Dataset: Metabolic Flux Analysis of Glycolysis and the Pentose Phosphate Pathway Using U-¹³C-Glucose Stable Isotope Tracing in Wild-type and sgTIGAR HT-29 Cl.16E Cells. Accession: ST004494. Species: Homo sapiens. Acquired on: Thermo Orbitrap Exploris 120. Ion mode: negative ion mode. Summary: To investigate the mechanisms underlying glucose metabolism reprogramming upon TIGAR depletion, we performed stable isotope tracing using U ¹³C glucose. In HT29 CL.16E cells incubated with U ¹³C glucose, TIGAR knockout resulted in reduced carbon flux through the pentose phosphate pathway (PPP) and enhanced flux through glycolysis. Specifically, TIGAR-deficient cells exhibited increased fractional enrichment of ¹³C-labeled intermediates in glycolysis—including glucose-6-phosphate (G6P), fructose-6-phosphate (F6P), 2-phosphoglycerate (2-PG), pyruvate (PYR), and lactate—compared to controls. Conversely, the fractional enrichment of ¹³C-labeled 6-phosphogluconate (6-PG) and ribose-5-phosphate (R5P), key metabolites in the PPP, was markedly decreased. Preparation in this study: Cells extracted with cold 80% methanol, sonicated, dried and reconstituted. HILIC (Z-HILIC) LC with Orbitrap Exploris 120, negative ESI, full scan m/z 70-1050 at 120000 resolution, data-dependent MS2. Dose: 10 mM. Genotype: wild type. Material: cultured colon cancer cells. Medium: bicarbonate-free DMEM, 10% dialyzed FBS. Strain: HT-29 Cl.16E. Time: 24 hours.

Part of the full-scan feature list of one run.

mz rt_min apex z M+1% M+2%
102.0197 3.56 4.8e5 - - -
145.0619 3.56 3.5e5 - - -
221.0455 3.56 2.4e5 - - -
120.0487 3.57 1.4e6 - - -
96.9696 3.57 8.0e5 - - -
318.9798 3.57 3.2e5 - - -
80.9652 3.57 5.6e5 - - -
72.0455 3.57 2.2e5 - - -
198.9543 3.58 6.4e5 - - -
78.9590 3.58 6.3e5 - - -
258.9210 3.58 2.5e5 - - -
150.0593 3.58 1.3e6 - - -
105.0387 3.58 3.1e5 - - -
120.0488 3.59 2.0e6 - - -
197.8079 3.59 1.3e6 - - -
147.0493 3.59 8.7e5 - - -
276.9316 3.59 6.8e5 - - -
100.0314 3.59 6.1e5 - - -
98.0247 3.59 5.3e5 - - -
107.0454 3.59 3.1e5 - - -
102.0382 3.59 2.5e5 - - -
318.0101 3.59 2.4e5 - - -
290.0497 3.59 2.1e5 - - -
275.9352 3.59 2.1e5 - - -
327.0237 3.59 1.2e6 - - -
104.0353 3.59 7.0e5 - - -
86.0522 3.59 4.6e5 - - -
191.0197 3.59 4.5e5 - - -
70.9461 3.59 2.8e5 - - -
87.0555 3.59 2.3e5 - - -
221.0598 3.59 2.3e5 - - -
324.0303 3.59 9.4e5 - - -
194.9058 3.59 9.3e5 - - -
96.9696 3.59 8.7e5 - - -
221.0459 3.59 2.5e5 - - -
227.0222 3.59 2.3e5 - - -
132.8864 3.60 1.7e6 1 11 17
295.0897 3.60 1.1e6 - - -
288.0536 3.60 8.6e5 - - -
483.1193 3.60 5.7e5 - - -
180.0666 3.60 5.4e5 - - -
146.8668 3.60 3.9e5 - - -
211.0726 3.60 3.6e5 - - -
282.0334 3.60 2.5e5 - - -
111.0200 3.60 2.3e5 - - -
167.0656 3.60 2.3e5 - - -
152.9366 3.60 2.2e5 - - -
481.9772 3.60 2.1e5 - - -
283.0298 3.60 7.9e5 - - -
319.0066 3.60 7.3e5 1 16 42
271.0394 3.60 6.6e5 - - -
158.9391 3.60 5.2e5 - - -
178.8588 3.60 4.7e5 - - -
326.0269 3.60 4.7e5 - - -
456.1924 3.60 3.5e5 - - -
447.1622 3.60 3.1e5 - - -
292.0796 3.60 2.7e5 - - -
519.0960 3.60 2.4e5 - - -
193.0264 3.60 2.2e5 - - -
112.9225 3.61 9.5e5 - - -
156.9122 3.61 7.9e5 - - -
180.8595 3.61 7.0e5 - - -
297.0964 3.61 4.8e5 - - -
176.8593 3.61 3.0e5 - - -
477.0990 3.61 2.9e5 - - -
482.1233 3.61 2.7e5 - - -
344.9318 3.61 2.2e5 - - -
91.0310 3.61 2.1e5 - - -
182.9300 3.61 2.0e6 - - -
194.9058 3.61 1.8e6 - - -
229.0934 3.61 1.0e6 - - -
255.2330 3.61 9.5e5 - - -
168.9894 3.61 9.3e5 - - -
96.9221 3.61 9.2e5 - - -
367.0272 3.61 7.6e5 1 15 -
150.8867 3.61 6.1e5 - - -
177.8600 3.61 4.6e5 - - -
144.8697 3.61 4.1e5 - - -
114.9207 3.61 4.1e5 - - -
130.0510 3.61 3.0e5 - - -
284.7749 3.61 2.9e5 - - -
195.9058 3.61 2.4e5 - - -
286.1038 3.61 2.3e5 - - -
179.8601 3.61 2.3e5 - - -
208.9346 3.61 2.1e5 - - -
166.8366 3.62 1.6e6 - - -
130.0874 3.62 1.3e6 1 9 -
168.8319 3.62 1.3e6 - - -
164.0717 3.62 1.1e6 - - -
164.8379 3.62 1.1e6 - - -
210.8423 3.62 8.2e5 - - -
212.8394 3.62 5.0e5 - - -
219.8454 3.62 4.5e5 - - -
174.8609 3.62 4.5e5 - - -
348.1031 3.62 3.9e5 - - -
297.0868 3.62 3.9e5 - - -
257.8191 3.62 3.8e5 - - -
326.7596 3.62 3.3e5 - - -
170.8293 3.62 2.3e5 - - -
345.9329 3.62 2.3e5 - - -
253.2173 3.62 2.2e5 - - -
826.3704 3.62 2.0e5 - - -
270.7980 3.62 1.5e6 - - -
283.0808 3.62 1.3e6 - - -
266.8039 3.62 1.1e6 - - -
247.1041 3.62 8.8e5 - - -
152.8837 3.62 6.4e5 - - -
208.8453 3.62 5.9e5 - - -
184.0728 3.62 5.6e5 - - -
285.0779 3.62 5.2e5 - - -
272.7950 3.62 4.3e5 - - -
444.6740 3.62 4.1e5 - - -
348.9328 3.62 3.9e5 - - -
198.8090 3.62 3.2e5 - - -
203.1312 3.62 3.2e5 - - -
342.9339 3.62 3.2e5 - - -
328.7566 3.62 3.1e5 - - -
203.0823 3.62 3.1e5 - - -
346.9316 3.62 2.8e5 - - -
460.6479 3.62 2.7e5 - - -
286.7720 3.62 2.6e5 - - -
154.8808 3.62 2.5e5 - - -
202.8033 3.62 2.5e5 - - -
458.6508 3.62 2.2e5 - - -
132.9002 3.63 1.2e6 - - -
84.9512 3.63 9.9e5 - - -
119.0728 3.63 7.7e5 - - -
203.0674 3.63 6.5e5 - - -
160.0445 3.63 5.2e5 - - -
204.0707 3.63 4.7e5 - - -
159.0412 3.63 4.6e5 - - -
281.2486 3.63 4.5e5 - - -
502.6326 3.63 4.4e5 - - -
262.1231 3.63 4.2e5 - - -
140.0830 3.63 4.1e5 - - -
172.8301 3.63 4.0e5 - - -
169.8315 3.63 4.0e5 - - -
236.7994 3.63 3.6e5 - - -
206.0774 3.63 3.6e5 - - -
518.6064 3.63 3.5e5 - - -
560.5911 3.63 3.5e5 - - -
234.8023 3.63 3.2e5 - - -
84.0455 3.63 3.1e5 - - -
114.9195 3.63 3.1e5 - - -
175.0635 3.63 3.0e5 - - -
442.6768 3.63 2.9e5 - - -
504.6296 3.63 2.8e5 - - -
812.3937 3.63 2.8e5 - - -
253.0929 3.63 2.6e5 - - -
516.6092 3.63 2.6e5 - - -
520.6035 3.63 2.5e5 - - -
234.7987 3.63 2.4e5 - - -
231.8028 3.63 2.3e5 - - -
293.1759 3.63 2.3e5 - - -
138.8901 3.63 2.2e5 - - -
233.7998 3.63 2.1e5 - - -
162.0512 3.63 2.1e5 - - -
116.0354 3.63 1.9e6 1 13 -
170.8333 3.63 6.7e5 - - -
104.0353 3.63 6.6e5 - - -
100.0315 3.63 6.4e5 - - -
116.0628 3.63 6.0e5 - - -
283.2643 3.63 5.2e5 - - -
74.0522 3.63 4.0e5 - - -
168.8362 3.63 3.7e5 - - -
500.6354 3.63 3.4e5 - - -
576.5651 3.63 3.3e5 - - -
562.5882 3.63 2.9e5 - - -
578.5622 3.63 2.7e5 - - -
558.5940 3.63 2.3e5 - - -
114.0561 3.64 1.8e6 1 8 -
199.8050 3.64 1.8e6 1 22 -
179.0561 3.64 6.9e5 - - -
91.0311 3.64 2.6e5 - - -
446.6708 3.64 2.4e5 - - -
195.8108 3.64 2.0e6 - - -
116.0717 3.64 1.2e6 - - -
155.8656 3.64 8.7e5 - - -
85.0043 3.64 5.6e5 - - -
134.0473 3.64 4.0e5 - - -
146.8634 3.64 2.8e5 - - -
574.5681 3.64 2.2e5 - - -
153.8686 3.64 1.2e6 - - -
144.8664 3.64 3.5e5 - - -
810.3968 3.64 2.4e5 - - -
201.8020 3.65 3.7e5 - - -
184.9273 3.65 1.2e6 - - -
116.9286 3.66 8.7e5 - - -
146.9660 3.66 8.4e5 - - -
285.0015 3.66 6.3e5 - - -
190.8593 3.66 2.9e5 - - -
74.0240 3.66 8.3e5 - - -
219.8454 3.67 6.1e5 - - -
255.8221 3.67 5.5e5 - - -
121.9440 3.67 4.7e5 - - -
221.8424 3.67 3.6e5 - - -
117.0661 3.67 3.1e5 - - -
119.9470 3.67 1.4e6 - - -
146.9660 3.67 1.2e6 - - -
185.0762 3.67 1.0e6 - - -
257.8191 3.67 5.9e5 - - -
309.9412 3.67 2.9e5 - - -
105.0378 3.68 1.1e6 - - -
202.0263 3.68 2.2e5 - - -
89.0429 3.68 7.4e5 - - -
113.0244 3.68 3.0e5 - - -
118.0412 3.69 2.1e6 - - -
116.9725 3.69 8.6e5 - - -
112.9856 3.69 8.4e5 - - -
71.0139 3.69 5.2e5 - - -
108.9020 3.69 3.0e5 - - -
118.9696 3.69 2.8e5 - - -
377.1458 3.69 5.7e5 - - -
372.1221 3.69 4.7e5 - - -
366.1089 3.69 2.5e5 - - -
221.0601 3.69 2.3e5 - - -
367.1053 3.70 1.1e6 1 11 -
132.9464 3.70 6.4e5 - - -
85.0043 3.70 6.1e5 - - -
147.0452 3.70 2.5e5 - - -
317.1178 3.70 1.7e6 - - -
389.0853 3.70 1.6e6 - - -
179.0561 3.70 1.6e6 1 10 -
112.9856 3.70 1.1e6 - - -
413.1160 3.70 9.8e5 - - -
101.0244 3.70 7.0e5 - - -
75.0088 3.70 6.3e5 - - -
316.1215 3.70 5.3e5 - - -
278.1180 3.70 4.9e5 - - -
333.0776 3.70 4.8e5 - - -
286.1038 3.70 3.8e5 - - -
313.1045 3.70 3.7e5 - - -
407.0958 3.70 3.3e5 - - -
76.0396 3.70 3.3e5 - - -
311.0977 3.70 3.2e5 - - -
394.1020 3.70 3.1e5 - - -
275.1080 3.70 3.1e5 - - -
184.0729 3.70 3.0e5 - - -
304.1346 3.70 2.9e5 - - -
83.0251 3.70 2.7e5 - - -
312.9266 3.70 2.0e5 - - -
201.0255 3.71 1.3e6 - - -
119.0350 3.71 7.5e5 - - -
455.1629 3.71 6.8e5 - - -
269.0794 3.71 5.4e5 - - -
154.0623 3.71 5.3e5 - - -
158.9889 3.71 3.8e5 - - -
87.0088 3.71 3.1e5 - - -
449.1428 3.71 3.0e5 - - -
211.0726 3.71 2.6e5 - - -
71.0139 3.71 1.2e6 - - -
149.0551 3.71 1.1e6 - - -
90.0188 3.71 8.5e5 - - -
100.0306 3.71 6.5e5 - - -
161.0455 3.71 3.6e5 - - -
371.1597 3.71 3.6e5 - - -
183.0606 3.71 2.9e5 - - -
102.0463 3.71 2.4e5 - - -
143.0350 3.71 2.3e5 - - -
167.0657 3.72 1.8e6 - - -
113.0245 3.72 1.1e6 1 7 -
136.0518 3.72 7.5e5 - - -
76.0396 3.72 7.1e5 - - -
87.0273 3.72 6.0e5 - - -
131.0445 3.72 3.1e5 - - -
117.0379 3.72 2.6e5 - - -
77.0155 3.72 2.4e5 - - -
85.0295 3.72 5.9e5 - - -
158.9975 3.73 4.1e5 - - -
172.0010 3.73 2.3e5 - - -
112.9225 3.74 5.3e5 - - -
114.0561 3.75 1.1e6 - - -
916.7622 3.77 3.1e5 - - -
203.0822 3.77 2.7e5 - - -
152.9959 3.77 7.9e5 - - -
156.0060 3.77 7.2e5 - - -
624.8289 3.78 6.1e5 - - -
918.7603 3.78 3.4e5 - - -
232.9208 3.78 2.1e5 - - -
826.8561 3.78 7.7e5 1 30 -
71.8755 3.78 6.1e5 - - -
722.8060 3.78 5.4e5 - - -
230.9234 3.78 5.0e5 - - -
818.7856 3.78 5.0e5 1 25 -
788.7848 3.78 2.9e5 - - -
787.7899 3.78 2.5e5 - - -
116.0717 3.79 6.0e5 - - -
883.7680 3.79 3.0e5 - - -
396.9793 3.79 2.9e5 - - -
328.9005 3.79 1.7e6 - - -
622.8313 3.79 8.2e5 1 19 -
436.9458 3.79 6.7e5 - - -
352.9584 3.79 2.9e5 - - -
490.8571 3.79 2.6e5 - - -
330.8979 3.80 1.1e6 - - -
354.9490 3.80 7.3e5 - - -
720.8085 3.80 6.0e5 - - -
215.0335 3.80 3.1e5 - - -
494.9565 3.80 2.9e5 - - -
202.0788 3.80 1.7e6 - - -
203.0866 3.80 9.4e5 - - -
73.0295 3.80 2.3e5 - - -
820.7834 3.81 4.9e5 - - -
142.9752 3.81 4.6e5 - - -
201.0710 3.81 3.7e5 - - -
332.8958 3.81 2.2e5 - - -
630.9019 3.81 2.0e6 1 20 -
524.8544 3.81 8.3e5 - - -
506.8883 3.81 6.9e5 - - -
828.8541 3.81 4.5e5 - - -
356.9473 3.81 2.8e5 - - -
882.7649 3.82 1.3e6 - - -
588.8340 3.82 1.2e6 - - -
426.8774 3.82 1.2e6 - - -
748.8489 3.82 1.1e6 1 20 14
884.7632 3.82 8.6e5 1 27 31
356.9411 3.82 8.5e5 - - -
846.8263 3.82 8.4e5 - - -
134.9434 3.82 8.2e5 - - -
526.8519 3.82 4.9e5 - - -
435.9513 3.82 4.1e5 - - -
355.9194 3.82 2.3e5 - - -
632.8600 3.82 2.2e5 - - -
686.8109 3.82 1.9e6 - - -
1038.7835 3.82 8.5e5 1 38 80
71.8755 3.82 8.5e5 - - -
552.8944 3.82 8.1e5 1 20 -
82.7619 3.82 4.9e5 - - -
924.8328 3.82 4.2e5 - - -
338.9291 3.82 3.4e5 - - -
72.0975 3.82 3.4e5 - - -
299.0025 3.82 2.9e5 - - -
312.9325 3.82 2.2e5 - - -
82.9839 3.82 2.1e5 - - -
532.9250 3.82 1.8e6 1 20 34
784.7881 3.82 1.7e6 1 20 60
728.8790 3.82 1.3e6 1 21 45
650.8716 3.82 1.3e6 1 22 -
688.8089 3.82 1.1e6 1 20 23
454.9176 3.82 9.1e5 - - -
980.7416 3.82 8.7e5 1 29 86
408.9113 3.82 8.6e5 1 14 24
428.8749 3.82 7.6e5 - - -
944.8034 3.82 4.9e5 1 22 -
436.9062 3.82 2.9e5 - - -
926.8314 3.82 2.7e5 - - -
139.9756 3.82 2.6e5 - - -
93.6484 3.82 2.5e5 - - -
310.9344 3.83 8.2e5 - - -
632.8997 3.83 7.5e5 - - -
604.8654 3.83 5.9e5 1 20 -
590.8319 3.83 5.4e5 - - -
508.8867 3.83 2.8e5 - - -
152.9959 3.83 1.5e6 - - -
687.8143 3.83 2.7e5 - - -
159.9923 3.84 3.8e5 - - -
250.9728 3.84 3.2e5 - - -
253.9829 3.84 2.8e5 - - -
446.9269 3.84 2.4e5 - - -
156.0060 3.84 1.5e6 - - -
201.0255 3.84 1.2e6 - - -
544.9041 3.84 3.2e5 - - -
606.8626 3.84 3.1e5 - - -
120.0316 3.84 2.6e5 - - -
984.7385 3.84 2.6e5 - - -
449.9367 3.84 2.5e5 - - -
338.9690 3.85 6.5e5 - - -
392.8800 3.85 2.1e5 - - -
158.9952 3.86 4.0e5 - - -
128.0353 3.87 1.3e6 - - -
118.0510 3.87 8.3e5 - - -
114.0561 3.87 7.4e5 1 10 -
203.0231 3.87 2.4e5 - - -
201.0255 3.87 1.3e6 - - -
89.0244 3.87 1.0e6 - - -
130.0874 3.88 8.1e5 - - -
168.9898 3.88 4.8e5 - - -
337.9744 3.88 3.8e5 - - -
142.0203 3.88 4.3e5 - - -
768.8142 3.89 4.5e5 1 19 43
670.8372 3.89 4.2e5 - - -
614.9280 3.89 3.7e5 1 15 -
516.9511 3.89 3.5e5 1 17 28
712.9050 3.89 2.3e5 - - -
868.7894 3.89 2.1e5 - - -
320.9971 3.90 8.0e5 1 11 -
418.9741 3.90 6.0e5 1 15 -
119.0170 3.90 3.1e5 - - -
161.0456 3.90 3.1e5 - - -
866.7910 3.90 2.8e5 - - -
572.8602 3.90 2.5e5 1 17 -
118.0412 3.90 1.3e6 - - -
167.0657 3.90 1.3e6 - - -
89.0429 3.90 5.4e5 - - -
322.1353 3.90 5.2e5 - - -
74.0240 3.90 4.1e5 - - -
420.1123 3.90 3.3e5 - - -
216.0280 3.90 2.5e5 - - -
480.1335 3.90 2.4e5 - - -
358.1119 3.90 2.1e5 - - -
